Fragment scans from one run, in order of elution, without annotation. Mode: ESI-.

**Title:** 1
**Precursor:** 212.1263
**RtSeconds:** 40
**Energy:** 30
mz,rel_int
156.0108,21.7
148.1113,100.0
146.0957,47.8
140.9997,31.9
136.0419,22.4
134.0261,6.1
92.0489,31.6
//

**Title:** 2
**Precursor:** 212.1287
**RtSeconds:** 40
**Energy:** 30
mz,rel_int
156.0107,22.4
148.1114,100.0
146.0958,49.1
140.9998,31.6
136.0421,26.6
134.0263,5.2
92.0489,28.7
//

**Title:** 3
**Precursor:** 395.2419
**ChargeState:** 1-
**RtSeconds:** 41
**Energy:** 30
mz,rel_int
395.2421,100.0
313.1812,2.7
311.1682,2.9
277.1795,38.0
259.1704,3.0
248.2895,2.2
221.9910,2.2
178.9171,2.5
177.0754,11.7
135.0645,18.5
//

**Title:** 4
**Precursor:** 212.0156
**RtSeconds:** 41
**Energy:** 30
mz,rel_int
156.0108,21.3
148.1114,100.0
146.0957,51.6
140.9998,35.3
136.0419,28.2
92.0488,32.1
//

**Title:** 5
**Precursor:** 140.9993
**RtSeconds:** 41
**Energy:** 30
mz,rel_int
128.6063,100.0
87.8133,92.7
84.3513,89.5
//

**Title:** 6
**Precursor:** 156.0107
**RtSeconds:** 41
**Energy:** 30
mz,rel_int
156.0107,100.0
92.0488,44.7
79.9793,2.3
78.9716,2.1
//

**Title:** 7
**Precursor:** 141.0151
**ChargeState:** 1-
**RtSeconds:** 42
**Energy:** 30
mz,rel_int
141.0186,100.0
96.6905,65.4
81.2033,66.0
//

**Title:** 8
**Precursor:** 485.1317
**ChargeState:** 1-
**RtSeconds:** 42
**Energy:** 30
mz,rel_int
311.1672,100.0
//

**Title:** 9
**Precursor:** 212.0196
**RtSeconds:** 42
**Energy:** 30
mz,rel_int
156.0107,21.3
148.1114,100.0
146.0956,44.9
140.9998,33.3
136.0419,22.6
134.0267,5.3
92.0488,31.9
//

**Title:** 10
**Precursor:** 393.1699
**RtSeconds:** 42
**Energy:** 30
mz,rel_int
311.1671,100.0
//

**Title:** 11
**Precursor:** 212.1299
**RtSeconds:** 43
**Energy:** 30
mz,rel_int
156.0105,20.8
148.1114,100.0
146.0958,45.6
140.9998,37.4
136.0419,22.5
134.0263,5.7
92.0488,29.6
//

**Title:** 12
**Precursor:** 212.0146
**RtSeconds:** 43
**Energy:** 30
mz,rel_int
156.0104,22.1
148.1113,100.0
146.0957,42.4
140.9997,30.4
136.0420,21.6
134.0262,4.6
92.0488,30.1
//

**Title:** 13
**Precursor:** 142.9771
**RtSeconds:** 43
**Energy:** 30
mz,rel_int
142.9771,100.0
123.1259,22.2
73.9245,22.7
//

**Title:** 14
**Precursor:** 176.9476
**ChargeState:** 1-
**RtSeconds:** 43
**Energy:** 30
mz,rel_int
176.9473,19.2
158.9365,8.5
156.9413,100.0
94.9788,6.6
//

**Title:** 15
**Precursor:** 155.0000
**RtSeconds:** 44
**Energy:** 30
mz,rel_int
111.0178,100.0
72.9919,55.0
//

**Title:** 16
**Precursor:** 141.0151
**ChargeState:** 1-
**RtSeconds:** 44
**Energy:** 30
mz,rel_int
141.0188,100.0
138.3893,41.4
126.1471,51.6
122.5736,61.1
96.6074,55.0
90.6364,46.9
//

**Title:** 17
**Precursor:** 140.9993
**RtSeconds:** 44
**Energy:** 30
mz,rel_int
94.5136,82.5
76.5748,100.0
//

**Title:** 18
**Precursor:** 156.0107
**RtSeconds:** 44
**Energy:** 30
mz,rel_int
156.0107,100.0
92.0488,51.4
79.9792,4.3
//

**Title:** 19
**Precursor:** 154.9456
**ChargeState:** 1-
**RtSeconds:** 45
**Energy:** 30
mz,rel_int
154.9456,100.0
111.0183,0.8
96.0474,0.5
72.9914,0.7
//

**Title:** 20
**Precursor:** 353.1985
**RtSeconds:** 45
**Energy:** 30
mz,rel_int
353.1985,100.0
304.2281,0.6
288.8799,0.6
270.9249,5.1
252.9139,3.4
122.9738,0.9
96.9583,15.2
//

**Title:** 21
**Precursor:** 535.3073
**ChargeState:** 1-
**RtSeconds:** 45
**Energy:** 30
mz,rel_int
535.3049,100.0
353.3642,1.2
268.2513,1.4
262.2991,1.4
247.8843,1.3
203.0346,1.2
110.1171,1.0
96.9579,4.4
89.9499,1.1
//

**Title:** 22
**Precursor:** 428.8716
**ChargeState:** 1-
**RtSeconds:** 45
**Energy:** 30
mz,rel_int
323.9375,77.2
304.2030,100.0
191.1741,74.6
131.9716,82.0
//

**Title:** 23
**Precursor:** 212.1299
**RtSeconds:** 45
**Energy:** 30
mz,rel_int
156.0110,16.1
148.1114,100.0
146.0957,48.4
140.9997,31.4
136.0420,21.6
134.0266,4.8
92.0488,28.0
//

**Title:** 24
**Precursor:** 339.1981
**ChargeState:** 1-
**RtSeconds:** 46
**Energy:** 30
mz,rel_int
339.1981,100.0
256.9026,1.8
183.0111,3.9
174.9907,1.4
//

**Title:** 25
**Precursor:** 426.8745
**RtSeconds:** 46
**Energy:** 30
mz,rel_int
229.5514,90.3
216.6167,95.1
203.0325,100.0
178.9067,87.0
83.7294,79.7
//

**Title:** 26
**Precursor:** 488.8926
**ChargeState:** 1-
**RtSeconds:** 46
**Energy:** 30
mz,rel_int
472.5320,47.7
432.3859,41.2
339.4099,51.3
325.1835,100.0
304.2224,61.5
288.7434,44.2
251.0306,45.6
//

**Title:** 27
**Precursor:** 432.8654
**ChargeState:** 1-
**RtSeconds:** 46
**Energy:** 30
mz,rel_int
392.8488,68.5
200.5571,100.0
154.8455,51.7
109.5952,51.7
81.7242,49.9
75.5451,52.1
//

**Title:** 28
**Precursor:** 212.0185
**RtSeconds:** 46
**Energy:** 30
mz,rel_int
156.0107,24.5
148.1113,100.0
146.0957,49.1
140.9998,35.7
136.0419,23.8
134.0264,4.7
92.0488,29.9
//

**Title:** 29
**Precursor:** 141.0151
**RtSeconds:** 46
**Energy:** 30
mz,rel_int
109.1048,92.2
81.6163,95.9
78.0374,85.4
72.2070,100.0
//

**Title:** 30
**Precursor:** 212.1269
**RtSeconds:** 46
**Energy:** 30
mz,rel_int
156.0108,22.4
148.1113,100.0
146.0957,47.8
140.9997,30.7
136.0418,21.2
92.0489,31.2
//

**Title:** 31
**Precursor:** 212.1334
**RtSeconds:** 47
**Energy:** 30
mz,rel_int
156.0110,20.0
148.1114,100.0
146.0958,46.4
140.9996,35.7
136.0420,21.2
134.0262,5.5
92.0488,30.8
//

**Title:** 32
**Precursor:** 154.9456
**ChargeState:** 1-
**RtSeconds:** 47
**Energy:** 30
mz,rel_int
154.9456,100.0
145.9407,0.6
72.9913,0.6
//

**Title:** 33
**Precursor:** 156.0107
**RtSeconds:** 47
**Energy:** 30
mz,rel_int
156.0107,100.0
92.0489,47.1
79.9796,2.0
//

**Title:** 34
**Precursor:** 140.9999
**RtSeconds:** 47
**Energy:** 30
mz,rel_int
131.1905,76.6
121.8560,77.4
91.6064,100.0
//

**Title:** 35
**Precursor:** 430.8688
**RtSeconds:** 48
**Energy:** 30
mz,rel_int
412.8246,100.0
348.8485,28.4
304.2239,30.4
//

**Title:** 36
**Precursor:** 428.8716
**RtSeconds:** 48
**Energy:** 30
mz,rel_int
278.3175,81.0
202.6538,100.0
202.3095,78.3
161.8374,80.2
132.2486,81.9
129.2532,81.3
125.7570,80.9
//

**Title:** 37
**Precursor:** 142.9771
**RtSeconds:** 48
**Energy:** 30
mz,rel_int
142.9777,100.0
73.6803,42.5
//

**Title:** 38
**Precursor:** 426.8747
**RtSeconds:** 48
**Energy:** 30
mz,rel_int
421.5302,70.6
265.4170,75.9
211.3891,66.3
200.5628,100.0
119.9802,66.6
117.1870,75.5
//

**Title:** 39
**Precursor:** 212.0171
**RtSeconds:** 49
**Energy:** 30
mz,rel_int
156.0106,21.3
148.1113,100.0
146.0957,51.5
140.9997,36.3
136.0418,23.3
134.0267,5.5
92.0489,37.3
//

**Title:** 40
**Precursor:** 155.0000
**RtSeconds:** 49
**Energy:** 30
mz,rel_int
76.9690,92.6
72.9915,100.0
//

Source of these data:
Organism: Homo sapiens
Instrument: Thermo Q Exactive Plus Orbitrap
Time: time point 18
Method: CSH, negative mode
Material: jejunum lumen supernatant
Run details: factor: Time point 18
Title: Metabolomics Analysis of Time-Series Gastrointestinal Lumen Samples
